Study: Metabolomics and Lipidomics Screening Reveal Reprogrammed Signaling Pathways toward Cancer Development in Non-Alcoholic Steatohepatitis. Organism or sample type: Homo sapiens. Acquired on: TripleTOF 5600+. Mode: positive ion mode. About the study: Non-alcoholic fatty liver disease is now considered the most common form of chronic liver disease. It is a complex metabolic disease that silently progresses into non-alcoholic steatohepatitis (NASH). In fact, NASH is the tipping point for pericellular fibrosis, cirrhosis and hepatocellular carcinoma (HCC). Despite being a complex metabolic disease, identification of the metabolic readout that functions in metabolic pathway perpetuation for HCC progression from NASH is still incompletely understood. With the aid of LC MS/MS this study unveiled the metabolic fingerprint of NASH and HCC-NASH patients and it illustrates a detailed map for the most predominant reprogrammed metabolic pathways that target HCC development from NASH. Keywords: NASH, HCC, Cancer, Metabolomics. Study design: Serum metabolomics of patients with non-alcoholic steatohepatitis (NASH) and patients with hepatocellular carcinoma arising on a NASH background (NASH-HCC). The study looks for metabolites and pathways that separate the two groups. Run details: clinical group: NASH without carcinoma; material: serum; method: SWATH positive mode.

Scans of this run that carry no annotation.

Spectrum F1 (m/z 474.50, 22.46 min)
263.2379 10
291.2345 34
292.2380 27
309.2458 10
349.3474 16
367.3578 19
368.3621 8
397.3493 21
405.3754 9
415.3585 100
416.3660 46
417.3663 9
433.3687 65
434.3747 39
435.3769 10
451.3794 16
469.3905 33
470.3943 22

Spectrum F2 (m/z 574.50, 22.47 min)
279.2349 10
379.2886 11
391.3589 14
405.3770 11
503.4135 33
504.4160 13
521.4227 63
522.4271 40
523.4316 18
539.4350 25
540.4391 11
555.3501 9
557.3721 13
559.3802 8
559.4746 15
561.4155 100
562.4215 44
563.4285 18

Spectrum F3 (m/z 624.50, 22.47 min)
279.2321 39
355.0705 33
573.4530 36
591.4641 45
603.4091 35
605.4193 53
607.4367 53
609.4557 100
610.1889 44
610.4619 43
611.1898 32
611.4514 47
613.4445 51
614.4484 31
615.3461 66
615.4510 36
617.4577 59
619.4770 67

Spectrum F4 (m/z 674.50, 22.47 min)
184.0722 58
607.3906 19
650.4493 40
651.4565 73
652.4628 29
653.2915 27
653.4571 40
657.4245 24
659.4188 28
660.4475 17
661.4062 33
663.4504 100
664.4516 58
665.4450 57
666.4446 30
667.4373 18
671.4274 16
672.5237 21

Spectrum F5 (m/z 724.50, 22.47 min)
184.0752 100
185.0765 8
701.5615 62
702.5602 42
703.5764 42
704.4954 7
704.5796 26
705.4819 14
705.5724 8
707.4822 11
708.5372 9
709.4732 9
711.5356 8
715.4611 8
716.5519 9
718.5836 8
719.5604 9
721.4875 13

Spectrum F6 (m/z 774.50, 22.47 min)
184.0743 35
185.0772 5
737.4600 7
738.4570 4
752.5142 3
755.5317 3
758.5720 100
759.5754 58
760.5812 35
761.5909 15
762.5880 5
766.5729 5
767.5606 4
768.5864 5
769.5964 3
770.5490 4
771.5552 3
772.5573 3

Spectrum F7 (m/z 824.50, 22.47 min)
184.0754 66
800.5795 21
804.5549 38
805.5488 17
806.5646 34
808.5917 89
809.6069 54
810.6026 100
811.6163 85
812.4523 27
812.6273 31
814.5690 18
815.5630 21
817.5695 32
818.5980 27
820.5338 34
821.5342 18
822.5483 90

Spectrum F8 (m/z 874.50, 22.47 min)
575.4983 14
585.3372 13
599.4997 14
851.5671 19
852.5676 14
853.5766 26
855.5667 50
856.4802 100
856.5566 42
857.4854 95
858.4796 46
859.5441 32
860.5631 13
861.5357 16
863.5584 13
865.5746 16
872.5605 13
874.4876 36

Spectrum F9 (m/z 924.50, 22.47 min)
298.9884 13
900.5097 41
901.5197 100
902.5132 62
903.5167 36
904.5210 32
905.4964 20
908.5464 21
909.5593 20
911.4494 21
911.5507 22
912.5681 25
915.1454 15
915.5032 17
919.4772 13
921.4364 47
922.4297 26
924.4944 22

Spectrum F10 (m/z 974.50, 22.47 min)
469.3848 46
470.3943 26
486.4193 13
491.3719 15
507.3435 48
951.5170 17
952.5536 14
960.4720 100
960.7469 13
961.4672 60
962.4885 31
963.4860 22
964.4958 15
965.4598 32
966.4738 13
968.4234 14
969.6429 14
970.7081 13

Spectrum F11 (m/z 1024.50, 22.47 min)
469.3947 28
470.4021 18
491.3683 20
521.4216 59
522.4324 22
539.4380 53
540.4422 17
556.4559 24
561.4072 40
577.3867 65
578.3931 22
579.3882 18
1004.4874 100
1005.5024 79
1006.4994 59
1007.4951 22
1010.5335 22
1011.5826 28

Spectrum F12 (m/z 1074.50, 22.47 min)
521.4225 100
522.4323 30
539.4351 84
540.4334 47
556.4626 24
557.4606 18
561.4143 63
577.3871 37
599.3526 17
615.3304 18
1050.7693 20
1051.5505 19
1052.7102 17
1055.6355 17
1059.6741 22
1062.6213 18
1065.7080 18
1072.3729 18

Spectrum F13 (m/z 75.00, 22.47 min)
51.0233 7
53.0022 12
53.0377 9
55.0544 5
56.0535 3
57.0569 5
58.0680 4
59.0486 100
60.0437 81
60.8572 5
61.0283 9
61.0406 7
63.0244 4
65.0381 8
68.0474 3
69.0439 24
70.0622 8
72.0442 7

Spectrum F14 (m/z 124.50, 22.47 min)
59.0487 100
60.0442 29
65.0377 62
67.0502 24
72.0807 23
73.0638 44
77.0391 45
79.0548 34
91.0526 48
93.0551 43
106.0640 55
107.0701 26
108.0731 47
109.0085 57
118.0853 58
121.0284 36
121.0845 31
122.0942 65

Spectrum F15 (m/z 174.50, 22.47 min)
57.0704 10
69.0703 5
81.0707 7
93.0598 10
102.0916 19
121.0998 6
135.1163 13
149.0258 15
152.1416 7
157.0876 7
158.1005 12
158.1546 100
159.1570 10
161.1311 6
163.0424 10
163.1375 7
170.0956 15
172.1031 8

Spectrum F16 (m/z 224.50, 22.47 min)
67.0544 33
69.0691 26
79.0543 32
81.0681 30
93.0695 40
95.0853 32
107.0847 26
117.0679 25
119.0843 37
135.1164 27
149.0222 98
153.1257 23
163.1468 44
203.1415 28
205.1578 100
207.1735 36
219.1748 33
220.1810 36

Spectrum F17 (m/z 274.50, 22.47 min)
57.0709 8
67.0553 7
69.0708 5
81.0705 10
95.0864 9
109.1023 5
121.1023 5
123.1181 5
135.1174 6
149.0242 100
150.0275 11
158.1540 6
205.0865 7
245.2250 5
256.3004 7
263.2354 12
270.2791 35
271.2837 7

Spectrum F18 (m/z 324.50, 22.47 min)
57.0699 16
81.0692 16
95.0839 16
121.1023 20
123.1158 17
135.1159 16
139.1109 17
185.1192 25
241.1806 19
263.2372 25
281.2470 100
282.2500 21
291.2321 52
306.2783 37
312.3578 77
313.2752 78
313.3651 24
314.2765 21

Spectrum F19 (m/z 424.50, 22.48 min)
171.1386 18
385.3127 14
387.3239 18
389.3404 20
391.3437 10
397.3494 17
401.3422 13
403.3560 22
405.3734 63
406.3770 21
407.3513 17
411.3232 11
413.3407 27
415.3596 100
416.3647 27
417.3492 14
419.3496 13
421.3439 15

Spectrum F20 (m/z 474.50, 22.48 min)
263.2403 11
291.2348 38
292.2385 10
309.2461 10
349.3478 17
367.3598 22
397.3493 22
405.3766 9
415.3591 100
416.3650 55
417.3667 11
433.3697 64
434.3774 65
435.3772 11
451.3807 16
469.3909 35
470.3962 23
471.3989 8

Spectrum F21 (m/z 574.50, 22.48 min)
279.2342 7
379.2872 9
391.3579 11
405.3727 7
503.4108 25
504.4153 10
521.4213 51
522.4265 28
523.4329 9
539.4350 16
540.4388 8
555.3482 9
557.3679 12
559.3816 7
559.4714 11
561.4138 100
562.4191 37
563.4247 15

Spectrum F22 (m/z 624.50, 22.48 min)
591.4639 30
597.3332 29
601.4831 30
605.4172 49
607.4396 40
609.4487 100
610.1784 41
610.4547 34
611.4577 44
613.4427 54
614.4368 31
615.3394 79
615.4449 34
616.3475 30
617.4551 53
618.4572 28
619.4791 70
621.4664 40

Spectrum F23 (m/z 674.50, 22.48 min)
184.0729 50
551.3301 16
607.3839 17
650.4448 43
651.4480 75
652.4605 29
653.3010 24
653.4575 27
657.4674 20
658.4707 21
659.4310 25
661.4284 22
662.4414 19
663.4443 100
664.4465 47
665.4421 69
667.4484 18
672.5246 15

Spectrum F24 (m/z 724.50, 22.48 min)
184.0751 100
185.0784 8
701.4255 10
701.5610 74
702.5626 38
703.5756 56
704.5721 28
705.4911 15
707.4755 11
709.4845 9
713.4527 9
714.4532 11
715.4552 9
716.5156 16
717.5386 18
718.4976 9
719.5771 8
721.4895 11

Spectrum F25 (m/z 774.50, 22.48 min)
184.0743 34
185.0773 6
737.4522 7
738.4624 3
739.4701 2
752.5126 3
758.5719 100
759.5768 57
760.5835 36
761.5917 15
762.5880 4
765.5482 2
766.5740 5
767.5756 3
768.5885 6
769.5940 3
771.5176 2
772.5709 5

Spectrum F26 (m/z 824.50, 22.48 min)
184.0750 67
800.5624 25
802.5844 24
804.5455 24
806.5628 36
807.5692 29
808.5917 84
809.6013 67
810.6055 100
811.6110 63
812.4474 37
812.6153 27
813.5015 26
815.5462 24
817.5710 31
818.5828 26
820.5293 37
822.5462 84

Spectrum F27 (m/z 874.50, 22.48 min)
575.5062 26
599.5065 24
603.5320 15
850.5981 17
852.6118 13
853.5238 13
854.5383 16
855.5670 68
856.4708 100
856.5905 16
857.4730 88
858.4796 34
858.5930 16
859.4694 14
863.5594 25
865.5110 13
866.6217 15
872.5693 25

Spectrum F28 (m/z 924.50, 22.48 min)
298.9918 15
900.4983 34
901.5167 100
901.6482 20
902.5234 40
903.5281 48
904.5581 15
904.6161 17
906.5435 16
909.5639 38
910.5625 18
911.3178 16
911.4559 22
916.4354 25
917.4488 25
921.4477 62
922.4372 43
924.4961 18

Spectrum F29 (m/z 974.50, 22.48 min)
355.0677 19
469.3896 74
470.3932 21
491.3724 33
505.3735 9
507.3455 62
521.4100 11
950.6132 11
951.5889 17
955.6252 14
960.4671 100
961.4666 75
962.4664 29
963.4847 32
963.6293 9
964.4823 16
965.4696 28
971.3514 11

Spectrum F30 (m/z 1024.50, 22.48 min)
469.3894 64
470.3960 21
503.4079 19
507.3523 20
521.4193 100
522.4236 31
539.4328 75
540.4358 24
556.4574 30
557.4681 16
561.4086 63
577.3885 88
578.4003 19
1004.5029 47
1005.4971 36
1006.4967 26
1006.6215 14
1007.4850 17

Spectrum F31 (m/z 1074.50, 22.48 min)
521.4124 100
522.4197 43
539.4261 73
540.4362 33
556.4601 74
561.4116 84
577.3745 33
601.3967 17
1052.7644 25
1058.6361 17
1059.7174 22
1060.6769 21
1064.6312 26
1067.7544 16
1068.7595 23
1069.7445 24
1070.3994 19
1070.6130 17

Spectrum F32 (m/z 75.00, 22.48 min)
50.0178 3
51.0234 5
52.0280 4
53.0014 10
53.0382 9
54.0377 3
55.0541 5
58.0271 4
58.0629 8
59.0485 100
60.0439 43
60.0803 3
61.0359 22
65.0380 5
69.0426 22
70.0638 3
72.0426 3
72.0790 5

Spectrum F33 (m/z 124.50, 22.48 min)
58.0656 28
59.0485 100
60.0433 42
65.0381 86
73.0632 31
77.0375 54
78.0360 24
79.0546 38
93.0555 45
106.0641 42
108.0782 42
109.0100 66
109.0768 26
111.0784 24
114.0893 24
118.0822 57
121.0264 47
122.0939 79

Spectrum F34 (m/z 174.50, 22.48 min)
55.0544 8
57.0710 12
93.0640 9
102.0912 15
121.0301 6
121.0997 6
130.0683 8
135.1114 8
149.0259 16
152.1441 10
157.0887 8
158.1547 100
159.0915 8
159.1599 14
170.0970 15
171.1031 6
171.1500 6
172.1089 11

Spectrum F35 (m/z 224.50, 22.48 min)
67.0548 24
79.0551 21
81.0704 28
93.0701 50
95.0876 27
107.0868 29
119.0857 27
121.1033 22
133.1022 29
135.1169 24
147.1224 20
149.0237 100
159.0677 27
163.1485 31
205.1597 87
217.1098 22
219.1749 28
220.1828 35

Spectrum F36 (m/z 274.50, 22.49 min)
57.0700 7
67.0538 7
69.0697 5
81.0697 8
95.0850 9
121.1006 5
133.0987 4
135.1159 4
149.0231 100
150.0260 11
158.1533 5
171.1010 5
205.0858 5
245.2229 9
256.2980 5
263.2349 8
270.2783 26
271.2801 6

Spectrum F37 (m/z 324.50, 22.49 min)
81.0684 17
95.0846 23
133.0996 18
185.1166 33
241.1779 16
245.2213 25
263.2312 35
281.2470 100
282.2458 18
291.2310 40
304.2953 17
306.2770 34
307.2649 22
312.3619 69
313.2722 79
313.3658 18
315.2487 33
319.2745 20

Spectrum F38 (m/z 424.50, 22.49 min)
133.0984 12
171.1401 20
385.3109 15
387.3310 24
389.3416 26
391.3458 18
397.3461 14
403.3550 31
404.3534 12
405.3729 79
406.3789 21
407.3535 20
411.3255 16
413.3412 30
415.3594 100
416.3629 23
419.3533 13
421.3403 18

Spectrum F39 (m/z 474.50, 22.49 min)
263.2393 12
291.2348 39
292.2383 12
309.2476 11
349.3481 18
367.3589 22
368.3646 9
397.3498 22
405.3753 9
415.3585 100
416.3639 53
417.3654 9
433.3695 59
434.3762 42
435.3791 15
451.3820 17
469.3906 32
470.3963 23

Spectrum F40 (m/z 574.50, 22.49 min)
279.2329 8
379.2860 8
391.3583 10
405.3746 7
485.3989 6
503.4108 24
504.4180 9
521.4207 47
522.4261 29
523.4293 10
539.4345 17
540.4383 7
555.3486 7
557.3658 10
559.4741 12
561.4146 100
562.4188 36
563.4240 14

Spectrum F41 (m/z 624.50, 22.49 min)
279.2355 33
591.4673 39
597.3339 32
603.4052 30
605.4200 53
607.4509 38
609.4540 100
610.1879 48
610.4549 36
611.4571 46
613.4438 58
614.4442 31
615.3463 73
615.4469 38
616.3505 33
617.4593 52
619.4808 66
621.4503 41

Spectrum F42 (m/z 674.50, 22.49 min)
184.0750 52
607.3894 23
609.2798 25
650.4501 40
651.4614 84
652.4601 46
653.4669 24
657.4563 27
658.4861 19
659.4396 32
661.4338 21
663.4517 100
664.4466 56
665.4401 58
666.4474 43
667.4449 24
671.4670 20
672.5254 17

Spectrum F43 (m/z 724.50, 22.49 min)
184.0751 100
701.4476 9
701.5647 63
702.5651 39
703.5813 50
704.5748 25
705.4698 17
705.5796 9
706.4970 8
707.4719 13
708.4865 12
709.5215 10
711.5287 7
713.5092 8
716.5346 17
717.5609 9
720.5211 12
721.5230 9

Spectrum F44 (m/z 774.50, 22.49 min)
184.0740 39
185.0773 6
737.4551 8
738.4518 3
739.4625 3
752.5208 3
753.5279 3
758.5706 100
759.5739 60
760.5833 40
761.5850 16
762.5933 5
765.5378 3
766.5701 5
767.5707 4
768.5878 7
769.5975 4
772.5553 4

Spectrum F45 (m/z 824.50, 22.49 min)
184.0731 55
801.6019 17
803.5629 15
806.5497 32
807.5541 21
808.5853 84
809.5869 52
810.6023 100
811.6119 65
812.4464 40
812.6155 18
813.4634 22
815.5464 18
816.5801 19
817.5703 30
818.5898 32
820.5225 20
822.5402 96

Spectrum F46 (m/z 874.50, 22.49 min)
575.4993 15
599.5052 23
601.5205 18
603.5278 19
627.5273 12
850.5779 14
851.5530 14
855.5727 69
856.4757 100
856.5811 18
857.4817 47
857.5685 26
858.4606 34
859.4952 21
859.5884 13
860.5200 12
871.5579 18
872.5594 19

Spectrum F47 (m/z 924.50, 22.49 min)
298.9977 19
469.3929 26
627.5369 29
900.4978 30
901.5097 100
902.5135 80
903.5342 41
904.6037 18
907.6050 19
908.5460 20
911.4675 23
915.5506 18
916.4304 63
917.4418 46
918.4462 36
920.4485 22
921.4313 51
922.4448 20

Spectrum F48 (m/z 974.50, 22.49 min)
433.3781 9
469.3912 100
470.3907 31
486.4186 16
491.3756 26
492.3806 9
507.3453 38
508.3513 23
509.3454 13
958.6530 14
960.4725 90
961.4801 58
961.6162 10
962.4805 34
963.4526 14
963.4999 12
964.5010 14
965.4444 10

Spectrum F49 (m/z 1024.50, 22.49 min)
469.3882 69
470.3855 24
503.4022 21
507.3415 21
521.4122 100
522.4232 20
539.4294 97
540.4422 28
556.4476 58
557.4543 27
561.4112 41
577.3840 78
578.3923 27
579.3785 19
1004.4915 85
1005.4957 44
1006.5051 39
1011.6360 36

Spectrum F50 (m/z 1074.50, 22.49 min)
503.4056 20
521.4170 100
522.4214 57
534.4041 27
539.4258 52
545.3054 22
556.4528 50
560.3800 22
561.4023 68
562.4277 44
577.3879 29
599.3538 32
615.3499 29
1065.6958 29
1067.7582 34
1068.6418 21
1068.7350 35
1070.7378 28

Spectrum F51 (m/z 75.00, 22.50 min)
51.0237 4
53.0011 10
53.0398 11
55.0548 3
56.0506 3
57.0383 3
57.0546 3
58.8782 3
59.0510 100
59.8622 2
60.0449 52
61.0393 29
65.0380 4
69.0455 26
70.0648 11
72.0459 2
72.0812 3
73.0673 3

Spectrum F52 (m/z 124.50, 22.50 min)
58.0661 34
59.0501 100
60.0463 44
65.0398 82
67.0462 26
72.0818 46
73.0652 64
77.0379 38
79.0537 26
91.0547 39
93.0594 46
106.0677 38
108.0810 65
109.0115 56
114.0929 29
118.0872 72
121.0925 35
122.0986 61

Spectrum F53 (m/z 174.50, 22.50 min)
57.0701 8
93.0628 11
102.0915 12
107.0832 6
121.0980 5
132.0749 5
135.0978 6
149.0230 16
152.0689 5
152.1449 8
157.0857 6
158.0999 8
158.1544 100
159.1577 11
161.1062 5
163.0379 6
170.0963 18
172.1085 6

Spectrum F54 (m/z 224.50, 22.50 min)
55.0534 24
67.0533 23
81.0688 31
91.0533 20
93.0692 22
95.0841 29
119.0838 25
121.1018 25
145.1003 20
149.0236 97
163.1473 23
189.1625 28
205.1581 100
207.1693 31
214.0940 20
217.1088 26
219.1728 42
220.1838 37

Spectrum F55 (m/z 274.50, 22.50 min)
57.0692 6
67.0538 8
71.0848 4
81.0696 9
83.0857 5
95.0848 9
121.0999 6
123.1161 5
135.1159 6
149.0230 100
150.0279 11
158.1536 6
205.0872 6
245.2268 5
256.2990 7
263.2379 6
270.2801 30
271.2806 7

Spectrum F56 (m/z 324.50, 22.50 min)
95.0824 21
133.1018 14
139.1123 18
151.1025 14
185.1188 35
241.1800 23
245.2299 17
263.2385 30
281.2489 100
282.2492 29
291.2354 37
304.2956 17
306.2778 26
309.2479 21
312.3627 61
313.2744 74
314.2745 17
315.2534 28

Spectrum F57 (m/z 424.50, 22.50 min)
171.1381 10
385.3116 9
387.3300 13
389.3378 16
391.3436 14
397.3477 15
403.3542 23
405.3722 54
406.3775 19
407.3379 17
411.3220 9
413.3415 20
414.3430 10
415.3580 100
416.3618 28
417.3513 13
419.3512 11
421.3554 11

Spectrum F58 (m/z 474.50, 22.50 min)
263.2388 11
291.2345 43
292.2370 11
309.2451 11
349.3481 20
367.3593 24
368.3632 9
397.3483 25
405.3744 9
415.3584 100
416.3636 59
417.3657 11
433.3688 67
434.3754 64
435.3764 13
451.3799 18
469.3906 35
470.3956 25

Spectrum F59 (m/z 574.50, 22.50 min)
279.2340 9
343.2654 7
379.2864 11
391.3578 12
405.3740 8
503.4115 33
504.4164 17
521.4204 65
522.4245 41
523.4325 12
539.4333 22
540.4359 11
555.3489 8
557.3690 12
559.4713 12
561.4133 100
562.4178 46
563.4228 15

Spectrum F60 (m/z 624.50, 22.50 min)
279.2319 26
355.0682 31
591.4628 34
603.4085 30
603.5113 28
605.4157 49
607.4393 36
609.4502 100
610.1827 38
610.4532 40
611.4427 37
613.4459 53
614.4423 34
615.3425 66
615.4444 40
617.4596 56
619.4745 61
620.4734 39

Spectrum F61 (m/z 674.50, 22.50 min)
184.0748 59
351.0376 18
607.3975 18
609.2759 36
650.4487 44
651.4555 88
652.4571 46
653.4615 34
655.4528 31
657.4211 24
659.4250 25
661.4430 32
663.4520 100
664.4591 55
665.4417 85
666.4461 29
667.4439 22
671.4321 19

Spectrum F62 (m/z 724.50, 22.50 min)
184.0728 100
701.5604 68
702.5616 29
703.2887 9
703.4011 10
703.5716 55
704.5679 27
705.5230 22
707.4623 9
708.4711 9
709.4698 8
711.4884 9
714.4380 8
715.4688 7
716.5501 7
717.4876 9
720.4850 11
721.5534 9

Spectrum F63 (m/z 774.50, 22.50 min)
184.0717 36
185.0754 7
737.4475 6
738.4432 4
739.4550 2
752.5081 3
758.5669 100
759.5712 57
760.5769 36
761.5876 16
762.5746 5
763.5797 3
765.5467 3
766.5659 6
767.5747 2
768.5911 5
769.5838 3
772.5641 3

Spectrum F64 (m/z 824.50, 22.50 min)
184.0738 71
800.5780 26
801.5526 23
804.5456 31
806.5499 33
808.5828 83
809.5787 51
810.5995 88
811.5973 53
812.4477 42
813.4438 30
815.5621 23
816.5691 21
817.5683 34
818.5961 23
820.5352 26
821.5255 25
822.5355 100

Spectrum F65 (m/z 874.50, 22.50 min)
599.5062 15
850.5536 13
853.5524 25
854.5513 13
855.5656 73
856.4736 100
857.4752 51
857.5605 32
858.4655 20
858.5947 12
859.5209 23
859.5870 12
860.5435 21
861.4430 15
861.5399 13
862.5996 16
869.5472 12
872.5778 14

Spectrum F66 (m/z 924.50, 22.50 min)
355.0733 23
900.5178 58
901.5139 100
902.5172 48
903.5445 88
906.6022 30
907.5590 41
908.3043 23
909.5362 22
911.4562 29
911.5375 21
914.6066 23
916.4405 96
917.4538 47
918.4502 71
919.5159 22
921.4310 29
924.4955 37

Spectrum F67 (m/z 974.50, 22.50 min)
469.3917 66
470.3966 26
491.3666 13
492.3781 10
507.3452 42
508.3484 14
952.5652 12
957.6161 16
959.6262 10
960.4647 100
961.4722 54
962.4774 27
963.4839 14
964.4919 23
965.4538 17
970.3622 14
971.2819 10
972.9978 10

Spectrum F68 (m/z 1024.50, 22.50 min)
469.3851 45
503.4067 28
507.3429 30
521.4188 100
522.4238 40
539.4273 54
556.4450 43
557.4615 23
561.4077 41
562.4113 22
577.3752 51
578.3825 29
1004.4887 46
1005.4948 98
1006.5078 73
1007.4883 47
1009.5629 55
1022.6602 21

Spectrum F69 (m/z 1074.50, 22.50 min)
503.4188 15
521.4193 100
522.4255 42
523.4391 14
539.4310 72
540.4333 26
556.4589 48
557.4659 22
559.3530 16
561.4162 58
562.4179 31
577.4020 31
599.3674 26
616.3568 16
1050.5322 16
1051.7238 23
1053.6940 15
1069.4183 17

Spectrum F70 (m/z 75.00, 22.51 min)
51.0243 5
53.0019 16
53.0395 8
55.0537 5
56.0489 4
58.0279 3
58.0665 2
59.0492 100
60.0428 65
61.0383 25
63.9963 3
65.0377 6
67.0527 3
69.0217 2
69.0429 23
70.0632 4
72.0438 3
72.0793 6

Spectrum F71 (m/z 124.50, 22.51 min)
59.0485 100
60.0450 30
65.0381 67
72.0796 37
73.0637 40
77.0375 48
91.0528 39
93.0560 33
106.0636 50
107.0723 19
108.0784 43
109.0088 52
115.0559 21
118.0870 44
120.0804 38
121.0281 28
121.0869 37
122.0945 74

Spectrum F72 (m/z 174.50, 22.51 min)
55.0545 6
57.0693 11
73.0655 7
79.0527 6
91.0536 6
93.0591 12
102.0905 14
117.0561 8
135.1081 15
149.0253 16
152.1453 8
156.0827 7
158.0950 11
158.1547 100
159.1583 11
163.1233 6
170.0981 16
172.1036 6

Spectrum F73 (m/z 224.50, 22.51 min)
67.0536 23
79.0523 20
81.0682 35
91.0539 25
93.0687 41
95.0841 23
119.0845 26
121.0983 34
131.0851 25
133.0996 22
135.1166 30
145.0996 21
149.0222 100
163.1462 32
205.1566 74
207.1667 27
217.1064 27
219.1743 36

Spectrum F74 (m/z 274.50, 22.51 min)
57.0705 5
67.0547 7
69.0702 4
71.0860 4
81.0709 9
95.0856 9
109.1008 5
121.1025 5
149.0246 100
150.0292 15
158.1561 4
171.1022 4
205.0866 6
245.2277 5
256.3009 6
263.2389 10
270.2819 27
271.2857 5
